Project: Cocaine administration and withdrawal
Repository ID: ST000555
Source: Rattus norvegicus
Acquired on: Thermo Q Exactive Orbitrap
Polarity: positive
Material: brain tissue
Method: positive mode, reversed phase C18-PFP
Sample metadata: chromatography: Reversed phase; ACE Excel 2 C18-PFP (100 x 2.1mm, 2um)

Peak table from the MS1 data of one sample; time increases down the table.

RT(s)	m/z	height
42	247.1	4.6e4
42	233.0	3.0e4
42	197.0	1.1e5
42	489.8	8.0e4
42	529.8	7.0e4
42	522.7	5.9e4
42	262.1	5.8e4
42	195.0	5.5e4
42	304.2	4.9e4
42	271.0	4.8e4
42	432.8	4.4e4
42	537.8	2.6e4
43	283.0	9.8e4
43	880.5	8.4e4
43	627.7	3.6e4
43	434.6	3.2e4
43	342.4	8.7e4
43	196.0	7.2e4
43	701.8	6.3e4
43	879.9	5.1e4
43	264.9	4.9e4
43	182.1	4.3e4
43	283.9	3.5e4
43	434.9	2.7e4
44	342.9	1.1e5
44	204.3	1.1e5
44	455.0	5.2e4
44	446.0	4.8e4
44	666.8	3.5e4
44	698.8	3.3e4
44	328.2	6.8e4
44	796.9	5.9e4
44	457.4	5.0e4
44	799.5	3.1e4
44	612.5	2.9e4
44	432.0	2.7e4
44	124.2	8.8e4
44	214.0	8.5e4
44	337.0	7.4e4
44	503.9	4.9e4
44	472.2	2.9e4
44	799.0	2.8e4
45	288.0	7.3e4
45	177.1	6.1e4
45	126.0	4.1e4
45	302.8	3.6e4
45	555.6	3.1e4
45	239.0	2.7e4
45	342.6	6.6e4
45	238.1	5.9e4
45	846.7	3.7e4
45	944.7	3.6e4
45	620.0	3.3e4
46	190.2	1.1e5
46	95.2	6.9e4
46	676.9	6.3e4
46	302.0	4.8e4
46	161.2	4.4e4
46	219.2	3.7e4
46	235.2	5.9e4
46	266.1	5.4e4
46	596.8	4.7e4
46	450.7	3.3e4
47	426.9	1.0e5
47	508.3	8.1e4
47	369.8	5.5e4
47	758.1	5.3e4
47	775.7	7.7e4
47	606.0	3.6e4
48	428.7	9.1e4
48	856.6	1.1e5
48	172.2	3.3e4
48	203.1	1.2e5
48	171.1	8.4e4
48	486.0	5.1e4
49	678.9	5.2e4
49	594.1	3.5e4
49	325.0	3.5e4
50	124.3	8.1e4
50	810.0	4.5e4
51	123.1	5.9e4
51	212.2	5.2e4
51	371.9	2.9e4
52	130.2	6.8e4
52	134.2	5.1e4
52	184.3	4.8e4
52	351.2	4.7e4
52	413.7	2.7e4
52	196.0	2.6e4
53	129.2	1.0e5
53	251.2	3.0e4
53	322.1	2.7e4
53	683.3	7.5e4
53	100.2	2.6e4
53	764.7	1.2e5
53	267.2	7.4e4
53	648.8	6.2e4
53	192.1	5.0e4
53	89.4	3.3e4
53	109.2	2.9e4
54	143.2	5.3e4
54	249.1	6.9e4
54	337.2	3.0e4
55	186.1	1.2e5
55	212.1	4.2e4
55	416.8	1.2e5
55	368.8	4.3e4
55	224.1	4.2e4
55	194.1	4.0e4
55	514.8	3.8e4
55	391.1	3.5e4
55	257.1	1.0e5
55	141.2	8.7e4
55	154.1	8.4e4
55	256.2	3.6e4
55	176.4	2.9e4
55	260.2	2.8e4
56	456.0	4.6e4
56	247.2	3.0e4
57	207.1	1.2e5
57	285.9	6.7e4
57	215.9	4.8e4
57	177.2	2.9e4
57	159.1	2.7e4
57	178.0	1.0e5
57	179.0	4.9e4
57	361.0	4.3e4
57	233.0	4.1e4
57	305.0	3.2e4
57	910.0	2.8e4
57	263.1	2.7e4
58	360.2	7.4e4
58	209.1	7.0e4
58	231.1	2.8e4
58	486.9	5.5e4
58	318.9	3.1e4
58	285.1	3.1e4
59	311.8	5.5e4
59	212.1	5.9e4
59	157.1	5.2e4
59	265.1	4.9e4
59	425.0	3.4e4
59	195.0	2.9e4
60	242.6	3.1e4
60	208.0	3.0e4
60	238.0	2.9e4
60	219.1	1.1e5
60	184.2	3.0e4
60	946.0	7.1e4
60	855.6	2.7e4
61	148.1	8.3e4
61	103.2	7.6e4
61	926.7	6.7e4
61	225.0	4.4e4
61	882.0	4.3e4
61	837.5	2.7e4
62	162.3	4.0e4
62	227.4	3.9e4
62	99.2	2.8e4
62	641.7	5.2e4
62	247.1	4.8e4
62	454.2	4.5e4
62	810.8	4.5e4
63	227.7	5.1e4
63	856.3	2.8e4
63	167.1	7.7e4
63	168.2	6.4e4
63	246.2	3.2e4
63	166.2	3.0e4
64	203.2	7.5e4
64	279.8	7.2e4
64	204.1	5.5e4
64	335.8	4.2e4
64	229.9	3.2e4
64	108.3	8.3e4
64	261.7	7.4e4
64	192.2	4.9e4
64	258.9	2.8e4
65	996.5	6.6e4
65	292.2	3.2e4
65	277.0	3.1e4
65	178.1	3.0e4
65	352.8	1.1e5
65	371.0	4.3e4
65	918.6	2.8e4
65	843.0	2.7e4
65	671.7	9.0e4
65	840.9	5.9e4
65	933.1	5.6e4
65	924.3	3.8e4
65	857.1	3.0e4
66	107.2	6.6e4
66	916.6	5.8e4
66	981.1	5.6e4
66	136.2	5.2e4
66	839.0	4.8e4
66	244.2	2.7e4
66	327.7	6.1e4
66	320.7	4.5e4
66	213.0	4.0e4
66	908.8	3.7e4
66	838.5	3.1e4
67	485.6	1.0e5
67	304.0	4.9e4
67	900.0	4.3e4
67	824.5	3.8e4
67	993.8	2.7e4
67	301.7	9.2e4
67	198.1	8.4e4
67	653.2	5.6e4
67	970.9	5.1e4
67	484.9	3.6e4
67	972.8	3.1e4
67	300.0	1.2e5
67	990.2	1.1e5
67	465.2	5.0e4
68	250.1	7.7e4
68	261.2	7.6e4
68	285.9	6.2e4
68	333.8	4.5e4
68	333.1	3.7e4
68	454.1	3.5e4
68	289.0	3.0e4
68	258.1	7.7e4
68	415.6	5.5e4
68	349.9	4.1e4
68	316.2	4.0e4
68	215.2	3.8e4
68	375.3	3.7e4
68	273.0	3.7e4
68	497.6	3.6e4
68	284.5	3.0e4
68	275.3	3.0e4
69	113.3	7.9e4
69	189.1	4.8e4
69	262.2	3.5e4
69	194.6	1.1e5
69	168.3	7.4e4
69	88.2	5.6e4
70	80.3	8.7e4
70	195.0	6.5e4
70	216.1	2.7e4
71	224.1	6.1e4
71	209.1	2.8e4
72	238.1	3.5e4
72	576.9	3.2e4
73	286.3	4.4e4
73	594.2	3.0e4
73	211.1	2.8e4
74	675.2	1.1e5
74	324.0	4.6e4
74	811.9	3.5e4
74	318.0	9.1e4
74	666.5	8.5e4
74	648.8	5.6e4
74	258.1	4.9e4
74	144.2	4.8e4
74	765.6	3.2e4
74	349.2	3.2e4
74	684.6	3.1e4
74	746.9	2.7e4
75	738.3	6.0e4
75	338.7	3.6e4
75	730.1	7.9e4
75	837.2	7.4e4
75	811.1	5.6e4
75	814.7	5.2e4
75	757.1	4.0e4
75	897.4	3.0e4
76	905.2	1.0e5
76	904.4	7.3e4
76	829.7	6.0e4
76	891.2	5.7e4
76	824.2	4.8e4
76	892.7	3.3e4
76	909.7	1.1e5
76	972.0	1.1e5
76	972.6	1.1e5
76	985.4	9.0e4
76	269.2	6.3e4
76	360.2	4.8e4
76	918.2	3.8e4
76	126.0	3.1e4
76	304.2	2.8e4
76	896.0	1.0e5
76	990.4	5.2e4
76	184.2	2.8e4
76	965.7	2.7e4
77	281.9	8.9e4
77	478.2	6.7e4
77	999.5	2.9e4
77	161.3	6.6e4
77	177.1	5.7e4
77	129.2	4.4e4
77	205.2	4.3e4
77	172.2	3.4e4
77	376.2	5.8e4
77	442.1	5.5e4
77	253.2	3.6e4
77	200.2	3.6e4
77	331.1	3.5e4
77	386.4	3.4e4
77	341.9	3.3e4
78	387.2	1.1e5
78	353.2	7.7e4
78	353.9	5.9e4
78	213.1	4.3e4
78	298.1	4.0e4
78	96.2	1.2e5
78	148.1	8.4e4
78	146.3	5.1e4
78	325.0	4.2e4
78	279.2	2.7e4
78	453.8	2.6e4
79	157.2	5.7e4
79	193.1	4.8e4
79	242.2	4.4e4
79	189.1	3.9e4
79	753.5	3.2e4
80	370.9	1.0e5
80	261.8	7.2e4
80	269.2	7.0e4
80	330.0	3.8e4
80	433.8	3.4e4
80	917.0	8.0e4
80	425.7	4.8e4
80	428.3	4.3e4
80	83.0	3.7e4
80	95.5	7.4e4
80	206.2	6.2e4
81	203.2	3.8e4
81	361.1	1.0e5
81	278.1	7.9e4
81	400.1	6.5e4
81	98.0	3.1e4
81	325.0	2.8e4
82	255.5	1.1e5
82	387.0	6.2e4
82	510.1	5.3e4
82	221.0	3.8e4
82	256.3	3.8e4
82	363.9	1.0e5
82	481.6	3.7e4
82	353.4	3.4e4
82	466.2	2.9e4
82	313.1	2.7e4
82	309.2	2.7e4
82	383.1	1.1e5
82	349.0	6.1e4
82	101.2	3.5e4
82	258.1	2.9e4
83	364.9	1.1e5
83	180.2	8.2e4
83	485.8	6.2e4
83	226.2	4.3e4
83	218.1	4.2e4
83	311.2	3.3e4
83	201.1	2.9e4
83	199.1	2.7e4
84	100.2	2.7e4
84	230.2	2.6e4
84	357.2	2.9e4
85	175.2	1.2e5
85	259.1	8.0e4
85	208.1	4.5e4
85	330.9	4.4e4
85	339.2	2.7e4
85	176.2	4.5e4
85	219.1	3.8e4
85	247.1	3.7e4
85	209.9	3.4e4
85	217.1	3.3e4
85	304.3	3.1e4
85	317.1	3.4e4
85	275.3	3.4e4
86	461.8	5.0e4
86	479.7	2.8e4
86	341.7	4.4e4
86	83.0	4.0e4
86	288.2	3.7e4
86	511.9	2.7e4
87	191.9	1.0e5
87	700.0	7.4e4
87	943.4	4.7e4
87	293.9	4.1e4
87	193.0	3.8e4
87	237.1	3.3e4
87	406.8	8.1e4
87	406.2	3.9e4
87	245.0	3.3e4
87	424.1	3.2e4
88	105.2	6.7e4
88	389.9	3.6e4
88	186.1	8.5e4
88	220.1	5.1e4
88	180.1	4.2e4
88	391.1	4.0e4
88	187.1	2.7e4
88	152.2	3.8e4
88	215.2	2.7e4
